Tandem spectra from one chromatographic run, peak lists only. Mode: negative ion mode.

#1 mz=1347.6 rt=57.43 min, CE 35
1141.5;100
1305.5;86
1159.5;77
1329.5;43
967.5;40
1201.6;28
1287.6;27
1051.5;25
997.6;22
1123.7;22
995.4;21
1009.5;20
925.6;13
907.5;11

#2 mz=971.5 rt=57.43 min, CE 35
910.6;100
911.6;66
951.3;47
541.4;46
631.5;34
955.3;26
811.6;23
810.4;20
613.5;19
481.4;18
441.4;17
647.0;15
783.3;12
647.7;12

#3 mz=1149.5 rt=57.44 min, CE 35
1131.6;100
980.7;100
1010.4;79
1117.4;73
1060.2;69
1130.0;65
874.2;40
694.2;40
866.3;35
575.3;34
1087.0;33
1127.2;31
1105.2;26
1130.7;25

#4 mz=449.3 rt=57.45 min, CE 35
403.1;100
311.2;44
329.4;15

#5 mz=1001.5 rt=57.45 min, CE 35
927.6;100
885.4;54
957.2;52
969.9;52
883.2;51
973.4;51
943.7;48
531.5;47
734.2;46
941.9;45
520.6;43
675.6;42
839.7;36
923.4;34

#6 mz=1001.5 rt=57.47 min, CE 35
927.7;100
925.8;56
963.8;54
983.5;50
941.7;46
689.6;39
783.9;32
958.9;29
929.9;29
744.4;28
971.1;26
979.7;25
773.3;24
982.8;21

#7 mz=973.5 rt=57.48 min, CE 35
541.5;100
955.5;83
910.6;69
954.6;43
613.4;31
911.6;29
631.4;26
811.5;21
540.5;16
569.5;14
951.1;14
425.4;13
793.6;13
826.6;13

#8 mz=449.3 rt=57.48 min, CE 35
403.1;100
311.3;49
329.3;15

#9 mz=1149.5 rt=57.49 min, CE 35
1104.7;100
1131.1;92
861.7;85
1052.6;66
1130.3;42
900.1;36
847.4;34
1003.6;28
942.7;24
1133.5;24
1105.6;23
1069.8;22
969.4;18
980.5;18

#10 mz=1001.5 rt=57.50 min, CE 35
984.7;100
771.9;46
962.0;41
913.4;33
992.9;32
513.4;29
945.2;28
759.6;24
871.7;22
755.5;21
866.5;21
547.7;20
560.5;19
599.8;16

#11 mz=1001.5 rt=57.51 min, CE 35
927.6;100
870.7;61
772.4;42
943.4;27
929.6;23
837.4;20
925.5;18
477.6;15
921.6;12
441.9;12
799.4;11
775.9;7

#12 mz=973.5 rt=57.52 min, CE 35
541.4;100
955.6;45
910.4;45
911.6;43
631.3;38
749.5;32
811.4;32
473.4;24
613.3;23
793.6;16
453.5;13
928.7;9
556.6;9
425.5;8

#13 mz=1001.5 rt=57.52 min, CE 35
939.5;100
928.7;97
942.7;60
963.2;60
958.3;57
920.6;55
979.7;50
926.7;32
966.8;25
984.1;24
898.2;15
940.7;14

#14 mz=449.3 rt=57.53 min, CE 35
403.2;100
311.3;44
329.4;16

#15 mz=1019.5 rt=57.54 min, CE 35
956.8;100
1001.6;84
716.2;59
983.3;46
956.0;44
535.3;43
981.4;37
937.2;34
992.4;30
921.7;29
793.4;26
743.4;26
775.2;25
457.3;24

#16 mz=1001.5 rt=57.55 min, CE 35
981.1;100
928.7;75
805.0;71
979.8;64
944.9;60
984.7;58
783.3;44
930.8;38
839.9;33
966.8;29
922.7;29
925.6;26
920.1;24
952.9;15

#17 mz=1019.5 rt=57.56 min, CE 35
974.6;100
1001.2;67
956.7;58
777.5;40
959.4;25
833.2;24
943.7;21
371.2;20
854.6;19
981.3;19
753.7;18
756.6;18
999.8;15
989.5;15

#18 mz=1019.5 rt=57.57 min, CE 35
1002.1;100
957.7;89
888.7;47
961.6;25
906.0;21
886.4;20
879.5;15
536.7;15
1003.1;14
982.5;12
900.3;10
740.3;10
984.3;7
911.2;6

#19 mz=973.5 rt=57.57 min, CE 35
541.5;100
955.5;77
631.3;63
956.4;60
613.4;56
542.5;56
911.6;54
811.5;43
912.5;29
473.5;27
453.5;26
812.4;24
750.6;21
614.4;18

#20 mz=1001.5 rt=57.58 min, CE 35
985.4;100
943.5;75
959.4;56
929.7;49
981.5;26
913.4;20
927.9;20
428.1;14
777.6;12
730.5;11
879.8;9
830.3;8

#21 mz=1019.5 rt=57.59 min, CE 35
1001.6;100
997.0;58
956.7;48
1002.2;47
981.4;31
854.5;20
569.6;19
988.7;16
512.4;14
922.0;14
985.5;10
563.1;9
943.8;8
313.4;8

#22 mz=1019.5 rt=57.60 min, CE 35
837.1;100
957.5;100
829.4;94
955.4;90
961.4;74
976.5;71
990.0;67
855.4;56
882.7;41
982.6;41
718.2;32
940.6;32
981.2;31
943.4;26

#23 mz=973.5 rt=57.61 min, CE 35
541.5;100
955.4;66
631.4;61
613.4;60
956.5;47
911.4;46
811.6;43
542.5;40
749.5;32
473.4;31
614.4;19
453.4;19
812.6;17
912.5;15

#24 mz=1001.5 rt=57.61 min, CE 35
927.6;100
985.6;99
883.7;51
900.1;48
980.9;44
730.7;44
943.3;40
892.4;36
939.5;30
961.8;23
606.6;17
777.8;16
888.2;16
988.2;15

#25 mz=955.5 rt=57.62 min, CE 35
937.5;100
539.5;48
809.5;42
471.5;40
629.5;37
893.5;36
747.5;30
611.4;20
451.5;17
585.5;12
513.4;8
765.5;8
469.3;6
465.1;6

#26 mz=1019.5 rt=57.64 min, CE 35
976.4;100
1011.2;69
839.6;63
940.4;61
565.8;49
842.6;30
891.4;25
566.5;24
498.5;19
1002.3;18
722.9;16
982.6;15
950.7;14
957.6;14

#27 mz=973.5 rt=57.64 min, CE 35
541.5;100
631.4;60
911.6;45
613.4;43
955.5;39
542.4;39
811.5;27
812.5;25
473.5;24
749.5;22
956.5;20
632.5;19
912.6;16
614.4;14

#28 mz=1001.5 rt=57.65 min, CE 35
927.4;100
981.0;69
966.9;56
823.0;25
913.8;23
967.5;23
891.0;22
983.6;21
943.6;20
473.9;19
858.7;18
972.5;17
607.4;16
554.1;14

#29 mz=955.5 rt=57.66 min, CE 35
937.5;100
539.4;55
629.5;51
747.5;43
809.5;38
611.4;32
471.6;29
893.4;29
451.4;28
765.3;12
585.3;7
567.6;6
395.4;5
481.5;4

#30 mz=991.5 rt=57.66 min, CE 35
955.5;100

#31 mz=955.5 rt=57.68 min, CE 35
937.5;100
893.5;51
809.6;47
539.4;45
629.5;40
611.2;25
471.5;25
747.6;15
747.0;12
451.5;7
909.3;7
469.4;6
647.6;6
765.5;6

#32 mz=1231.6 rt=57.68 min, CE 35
1189.7;100
1171.5;38
967.4;29
1043.5;26
1025.6;23
1051.5;17
1189.1;16
1009.5;12
925.4;10
881.5;10
863.6;8
1085.5;8
1061.5;7
871.5;7

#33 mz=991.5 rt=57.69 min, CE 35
955.6;100
927.5;6

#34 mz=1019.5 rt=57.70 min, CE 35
551.5;100
1003.4;86
941.6;65
723.3;60
958.7;51
966.3;39
714.5;31
937.6;30
734.5;16
1006.2;16
898.3;15
1010.2;14
923.2;12
977.7;11

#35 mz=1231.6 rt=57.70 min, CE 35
1189.6;100
1190.5;52
1171.5;29
1043.6;29
967.5;22
1051.6;20
1025.5;20
1172.6;20
1026.6;17
1009.6;14
923.5;11
968.5;10
1061.6;10
881.5;10

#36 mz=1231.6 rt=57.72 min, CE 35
1189.6;100
1171.5;37
967.4;29
1043.6;28
1025.4;24
1051.4;11
1009.6;10
881.5;9
925.5;9
1085.5;8
907.3;7
923.6;5
989.5;5
749.5;5

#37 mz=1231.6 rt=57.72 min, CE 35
1189.6;100
1190.6;62
1171.5;45
1043.6;35
1025.5;28
967.4;24
1172.6;21
1051.5;16
1026.6;16
1044.5;13
968.5;12
881.5;11
1052.5;9
1009.4;6

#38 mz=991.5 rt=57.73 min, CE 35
955.6;100
927.5;6

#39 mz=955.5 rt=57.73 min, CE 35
937.5;100
938.6;75
539.5;58
893.5;52
629.5;50
747.4;48
540.6;31
748.5;30
809.6;29
471.3;29
630.5;23
611.3;21
894.6;21
612.4;21

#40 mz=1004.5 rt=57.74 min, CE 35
581.5;100
924.7;42
551.5;38
845.5;37
893.4;36
662.5;30
986.2;29
972.5;24
930.7;21
902.6;18
966.1;16
986.8;15
945.7;12
961.4;9

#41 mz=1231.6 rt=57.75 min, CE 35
1189.5;100
1171.7;37
1025.6;29
1043.6;25
967.6;19
1051.6;12
1085.5;8
925.5;8
1061.4;7
1009.5;6
863.5;5
881.5;5
907.5;4

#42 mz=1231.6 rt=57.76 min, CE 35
1189.6;100
1190.5;47
967.4;30
1171.5;28
1025.5;25
1043.5;24
1172.7;20
1051.6;16
1044.5;14
968.5;12
1009.4;11
863.6;10
1026.5;9
925.5;8

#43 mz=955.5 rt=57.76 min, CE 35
937.4;100
539.5;91
938.6;87
893.7;50
809.7;43
629.5;36
894.5;33
540.4;32
947.5;31
747.5;24
611.6;21
419.3;18
423.5;18
514.8;12

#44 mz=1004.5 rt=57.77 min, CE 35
986.0;100
928.4;66
841.5;66
892.5;55
551.6;45
954.1;43
893.6;39
548.6;35
960.6;35
587.4;25
962.2;21
907.4;18
968.2;14
944.9;12

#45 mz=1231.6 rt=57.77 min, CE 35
1190.6;100
1191.6;55
1172.5;40
1044.6;38
968.3;27
1026.5;24
1027.4;15
1010.5;14
1052.5;13
1173.6;12
1189.8;12
926.6;10
1130.6;10
872.7;9

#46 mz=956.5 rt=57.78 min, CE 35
937.5;100
938.5;80
747.5;78
539.5;62
629.5;62
893.4;54
894.5;44
471.5;37
630.5;35
748.4;34
809.6;33
540.6;26
611.3;23
810.5;17

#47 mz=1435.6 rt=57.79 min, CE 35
1393.5;100
1247.6;88
1187.6;57
1375.6;55
1229.5;53
1289.6;47
1417.4;37
877.5;34
1169.6;32
1205.5;32
1273.6;24
1075.3;23
1331.5;22
919.3;16

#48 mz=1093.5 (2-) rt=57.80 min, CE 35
1965.2;100
931.2;84
1231.1;83
1231.8;65
1731.7;56
761.7;51
1925.1;45
801.4;42
1232.6;39
981.3;39
1929.7;32
1033.4;31
923.8;30
1076.4;28

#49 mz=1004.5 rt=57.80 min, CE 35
551.4;100
591.8;54
974.3;50
841.0;34
956.7;31
986.6;29
751.3;28
883.3;26
842.4;25
760.6;22
555.3;20
513.3;20
347.9;19
757.4;19

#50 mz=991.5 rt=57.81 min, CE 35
955.6;100
956.6;96
957.6;13
847.6;13
975.5;7
947.5;6
925.6;6
976.5;5
971.3;5
862.2;4

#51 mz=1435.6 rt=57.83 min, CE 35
1393.6;100
1247.5;89
1289.4;85
1187.6;61
1375.5;61
1417.4;58
1229.6;51
877.5;48
1169.5;46
1273.5;46
1205.5;37
1331.7;30
919.4;21
1211.4;19

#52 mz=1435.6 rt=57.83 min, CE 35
1247.5;100
1393.5;94
1229.5;66
1289.5;65
877.5;54
1375.5;50
1417.5;44
1187.5;43
1169.5;39
1205.5;35
1075.3;28
1273.7;28
1093.5;28
919.5;26

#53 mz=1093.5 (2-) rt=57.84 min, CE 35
1075.7;100
639.7;74
1047.9;69
851.9;65
1948.2;45
1057.7;41
715.2;41
973.3;37
1231.3;36
1921.1;35
1110.7;27
863.5;22
1997.7;20
1494.8;18

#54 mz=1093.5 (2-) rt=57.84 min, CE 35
1950.1;100
1999.8;92
1993.3;58
1049.8;57
1033.5;45
923.9;41
962.9;30
1232.7;27
1852.4;24
1057.7;23
979.7;20
1074.5;19
1076.1;18
639.7;17

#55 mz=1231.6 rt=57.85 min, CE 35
1190.6;100
1191.6;53
1172.7;38
968.5;27
1044.6;25
1190.0;24
1026.5;20
1173.6;17
1052.4;12
1027.7;11
1010.6;11
882.3;8
1025.5;7
1045.6;6

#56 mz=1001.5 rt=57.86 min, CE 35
979.6;100
957.5;55
981.5;46
927.5;43
942.7;32

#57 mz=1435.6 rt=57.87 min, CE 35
1393.5;100
1247.5;67
1289.4;44
1229.6;43
1187.6;40
1375.5;38
1205.6;37
1169.5;36
1417.6;25
877.5;23
1273.7;21
1271.4;21
919.4;18
1093.6;15

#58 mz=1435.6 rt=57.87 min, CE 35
1393.6;100
1247.5;100
1229.5;73
1289.6;61
1375.5;60
1187.6;52
1417.6;51
1394.5;43
877.5;40
1205.5;40
1169.4;35
919.3;34
1273.6;29
1248.4;26

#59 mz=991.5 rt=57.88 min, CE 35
955.5;100
956.6;44
974.5;10

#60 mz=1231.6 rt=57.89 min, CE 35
1190.4;100
1172.5;33
1191.6;32
1026.5;24
968.6;20
1044.5;20
1052.4;12
1173.7;12
1045.7;11
1010.6;10
1027.6;7
969.4;6
872.4;6
1009.7;6

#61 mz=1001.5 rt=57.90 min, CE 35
986.2;100
867.6;39
855.6;29
903.6;25
983.7;11

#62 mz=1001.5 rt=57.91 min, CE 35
928.5;100
958.3;67
722.2;46
447.2;44
636.8;44
944.8;37
529.5;36
964.8;32
929.6;31
984.7;26
943.5;26
811.7;16

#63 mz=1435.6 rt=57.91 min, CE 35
1289.5;100
1393.5;95
1247.5;88
1375.6;76
1229.5;75
1417.5;75
1187.5;74
1248.4;59
1394.6;54
1205.6;44
1376.6;41
877.4;41
1273.5;39
1169.6;38

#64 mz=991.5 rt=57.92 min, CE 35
956.6;100
955.6;78
953.7;12
958.6;12
845.6;5
551.5;4
954.4;4
858.6;4

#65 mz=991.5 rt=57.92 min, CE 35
956.6;100
957.5;64
955.6;40
933.5;12
947.4;10
925.5;8
847.4;7
934.4;6
768.4;6

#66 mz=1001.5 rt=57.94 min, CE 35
979.9;100
896.4;23
595.9;22
859.4;22
705.5;18
982.7;8
479.3;7
913.0;7

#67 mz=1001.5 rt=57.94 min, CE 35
737.5;100
954.7;91
984.5;50
826.6;25
962.7;22
985.7;22
873.9;19
914.8;18
982.1;16

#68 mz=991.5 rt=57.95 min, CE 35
955.5;100
956.6;46

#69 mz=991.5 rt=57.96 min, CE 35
956.5;100
955.4;34
957.5;21
847.5;8
925.6;7
974.8;5
923.8;4
947.2;4

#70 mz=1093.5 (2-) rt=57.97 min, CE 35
955.6;100
997.5;71
1075.5;52
923.4;46
1232.0;35
783.2;33
1057.7;25
609.4;23
421.4;21
1049.5;21
635.2;18
1998.6;17
1986.8;16
979.4;15

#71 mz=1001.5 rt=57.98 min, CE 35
490.1;100
679.5;81
984.8;63
668.5;49
688.6;47
969.3;43
914.6;33
928.1;24
863.3;22
912.6;21
642.3;21
431.0;14

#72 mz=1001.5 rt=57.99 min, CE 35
972.2;100
954.4;59
549.4;48
988.3;38
841.5;30
941.6;29
690.4;28
708.6;27
973.1;23
820.4;11
639.3;10
631.5;9
749.2;9
689.1;9

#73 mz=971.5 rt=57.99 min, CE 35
909.6;100
908.6;93
953.3;73
645.5;71
644.5;45
487.4;33
928.6;20
927.5;19
467.4;13
554.5;11
539.7;11
762.4;10
497.2;8
553.3;6

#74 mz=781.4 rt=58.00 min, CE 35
631.5;100
473.4;55
453.5;16
587.4;13
543.6;10
541.4;8
569.5;6

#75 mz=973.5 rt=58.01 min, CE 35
955.5;100
911.5;79
631.5;52
913.5;37
764.9;36
811.6;34
629.2;30
541.6;26
766.8;24
914.4;24
920.5;24
928.5;23
781.6;22
794.6;21

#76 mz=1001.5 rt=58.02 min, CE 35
549.2;100
970.5;87
784.6;81
985.9;76
790.5;75
884.3;44
632.4;44
923.5;43
955.4;43
584.1;43
549.9;42
945.2;41
589.6;40
979.2;38

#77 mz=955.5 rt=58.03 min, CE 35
937.4;100
893.5;67
539.5;55
629.6;47
747.5;32
471.4;28
611.4;25
809.5;21
451.5;12
765.6;10
567.6;7
585.7;5

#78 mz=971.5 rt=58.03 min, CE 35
909.6;100
644.7;39
953.4;36
645.5;31
927.5;25
908.7;20
497.2;17
891.6;17
539.7;15
468.5;13
762.3;11
555.5;9
541.5;9
926.6;8

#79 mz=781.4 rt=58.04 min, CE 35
631.5;100
473.5;54
453.6;12
541.6;7
587.3;7
543.5;6
569.7;5
471.4;4

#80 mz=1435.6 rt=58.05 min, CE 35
1394.6;100
1290.4;81
1248.5;72
1230.6;62
1418.4;54
1376.6;46
1395.6;39
1188.6;38
1206.5;32
1247.8;28
1274.7;27
1094.6;26
1272.5;25
878.5;23

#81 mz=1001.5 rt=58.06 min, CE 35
549.4;100
986.2;46
681.6;46
971.9;36
941.5;34
944.6;34
803.7;26
855.6;24
905.4;21
799.4;19
923.4;18
959.8;17
927.7;14
859.5;12

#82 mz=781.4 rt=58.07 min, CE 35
631.5;100
473.5;55
569.3;12
649.4;9
541.6;8
453.2;7
543.6;5
735.6;5
587.6;4
515.4;4

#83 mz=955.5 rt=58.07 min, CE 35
937.6;100
893.5;85
539.5;65
629.5;57
747.5;54
611.4;23
937.0;23
809.5;22
471.5;18
765.5;16
451.4;16
791.6;12
585.3;8
567.4;8

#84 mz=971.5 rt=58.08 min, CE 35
909.5;100
953.6;54
645.5;48
497.4;20
908.7;18
956.2;17
644.5;15
539.8;11
484.2;11
643.5;11
763.5;11
486.3;9
619.5;8
527.6;8

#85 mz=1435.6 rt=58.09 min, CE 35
1394.6;100
1248.5;75
1290.5;56
1418.4;37
1376.4;36
1230.5;34
1395.7;27
1274.3;25
878.6;24
1206.5;23
1094.6;22
1188.6;22
1332.5;20
1377.7;18

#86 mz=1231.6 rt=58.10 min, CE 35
1189.6;100
1043.5;38
1025.6;31
1171.5;27
967.5;24
1051.6;20
1009.6;12
881.5;9
923.6;7
863.5;7
1007.5;6
871.4;6
1067.5;6
925.5;5

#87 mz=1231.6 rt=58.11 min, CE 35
1189.5;100
1190.6;67
1025.5;37
1043.6;35
1171.6;29
967.5;28
1026.5;24
1051.6;24
1172.6;18
968.6;16
1044.5;15
1052.7;13
1085.5;12
923.4;12

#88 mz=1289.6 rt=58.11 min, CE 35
1247.6;100
983.4;24
1059.5;22
1101.5;21
1041.5;17
1109.4;14
1025.5;14
1246.6;13
1067.4;11
1231.5;11
1023.5;10
939.6;9
1205.6;8
1083.5;8

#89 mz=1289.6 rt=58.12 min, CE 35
1247.6;100
1248.5;77
983.5;32
1101.5;20
1041.5;19
1059.5;15
1067.5;14
1025.4;14
984.5;13
1102.5;13
1231.6;13
1109.5;12
1229.6;11
1110.6;11

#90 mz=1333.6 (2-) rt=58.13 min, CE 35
1231.6;100
1435.6;82
1393.5;5

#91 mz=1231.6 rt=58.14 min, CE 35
1189.5;100
1043.5;35
1171.6;33
1025.5;30
967.5;21
1051.6;19
863.5;11
881.5;10
923.6;9
1007.5;8
925.5;8
877.4;7
907.6;6
1129.6;6

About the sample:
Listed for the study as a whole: food metagenome, blank sample
Acquired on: LTQ-FT (Thermo Fisher Scientific)
Sample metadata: organism: food metagenome; food: Pork hum
Study: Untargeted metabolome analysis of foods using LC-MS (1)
